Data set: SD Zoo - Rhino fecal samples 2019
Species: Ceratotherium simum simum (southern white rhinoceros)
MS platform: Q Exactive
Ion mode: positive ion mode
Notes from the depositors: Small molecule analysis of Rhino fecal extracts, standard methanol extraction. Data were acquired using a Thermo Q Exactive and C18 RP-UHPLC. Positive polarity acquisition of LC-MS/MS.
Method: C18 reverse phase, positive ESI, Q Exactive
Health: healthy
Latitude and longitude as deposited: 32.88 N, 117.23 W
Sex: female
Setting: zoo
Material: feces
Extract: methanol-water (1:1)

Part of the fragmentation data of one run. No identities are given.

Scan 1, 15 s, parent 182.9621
peak	Mass	int
1	58.0657	2
2	105.0034	4
3	109.0757	4
4	116.9883	13
5	134.9989	96
6	135.9999	12
7	140.9615	5
8	144.9832	8
9	153.0096	50
10	154.0104	5
11	156.9751	4
12	157.9746	3
13	158.9722	50
14	162.9939	100
15	163.9780	3
16	163.9949	11
17	172.9781	20
18	173.9795	3
19	175.9857	2
20	176.9828	36
21	178.9701	2
22	179.9904	4

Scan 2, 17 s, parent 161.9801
peak	Mass	int
1	60.0813	1
2	72.0447	1
3	84.0445	2
4	98.0601	2
5	102.0550	1
6	102.0913	1
7	103.0391	2
8	116.1071	1
9	118.0860	1
10	120.9531	1
11	133.0346	2
12	138.9641	8
13	156.9749	100
14	157.9757	7
15	161.9800	3

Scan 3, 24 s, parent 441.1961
peak	Mass	int
1	79.9934	5
2	99.0686	6
3	108.0722	5
4	310.1381	30
5	370.1579	41
6	441.1958	100

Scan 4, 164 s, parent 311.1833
peak	Mass	int
1	121.1420	6
2	123.0441	6
3	265.0865	23
4	266.0884	6
5	311.1838	100

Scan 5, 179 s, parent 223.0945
peak	Mass	int
1	51.9242	5
2	56.9654	7
3	93.0699	6
4	109.0650	9
5	132.0809	10
6	163.1133	7
7	166.9603	7
8	171.0391	12
9	176.0112	7
10	223.0943	100

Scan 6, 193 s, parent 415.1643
peak	Mass	int
1	171.0331	3
2	189.0434	1
3	209.0485	2
4	227.0593	31
5	228.0629	1
6	245.0700	100
7	246.0735	5
8	263.0806	40
9	264.0845	2
10	268.0861	1
11	415.1642	21

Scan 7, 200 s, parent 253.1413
peak	Mass	int
1	82.0074	8
2	97.0648	12
3	180.9099	8
4	225.0906	14
5	253.1414	100

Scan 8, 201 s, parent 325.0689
peak	Mass	int
1	50.0247	6
2	74.8734	6
3	81.0704	9
4	93.0700	8
5	107.0863	7
6	139.0753	10
7	249.0441	8
8	255.7362	8
9	279.1372	9
10	289.1793	13
11	307.1520	10
12	325.0709	100

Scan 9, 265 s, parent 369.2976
peak	Mass	int
1	209.0803	8
2	227.2340	7
3	288.0788	8
4	369.2982	100

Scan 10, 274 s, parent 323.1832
peak	Mass	int
1	69.0702	6
2	121.1013	7
3	235.1325	6
4	259.9626	5
5	261.7360	6
6	264.8418	6
7	323.1830	100

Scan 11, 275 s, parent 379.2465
peak	Mass	int
1	72.9275	6
2	76.9980	6
3	361.2833	8
4	379.2469	100

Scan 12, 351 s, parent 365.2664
peak	Mass	int
1	50.9293	5
2	66.9175	6
3	89.1002	7
4	188.0637	9
5	344.9609	9
6	365.2664	100

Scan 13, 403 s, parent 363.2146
peak	Mass	int
1	58.0413	4
2	89.9107	4
3	90.9767	19
4	158.9642	5
5	259.7906	5
6	363.2140	100

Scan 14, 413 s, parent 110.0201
peak	Mass	int
1	55.0547	2
2	67.0546	5
3	68.9430	1
4	69.0450	1
5	72.9374	4
6	74.9978	1
7	77.9990	14
8	79.0544	2
9	81.0701	5
10	82.0655	1
11	83.0607	1
12	86.0064	2
13	87.0042	100
14	88.0042	8
15	90.9481	2
16	93.0447	2
17	93.0698	2
18	96.0093	8
19	97.0097	5

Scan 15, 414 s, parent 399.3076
peak	Mass	int
1	64.9778	13
2	151.8961	5
3	194.9350	6
4	262.9226	7
5	399.3089	100

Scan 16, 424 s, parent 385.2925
peak	Mass	int
1	72.9232	5
2	95.0857	5
3	123.0422	9
4	171.0336	5
5	347.7547	8
6	385.2936	100
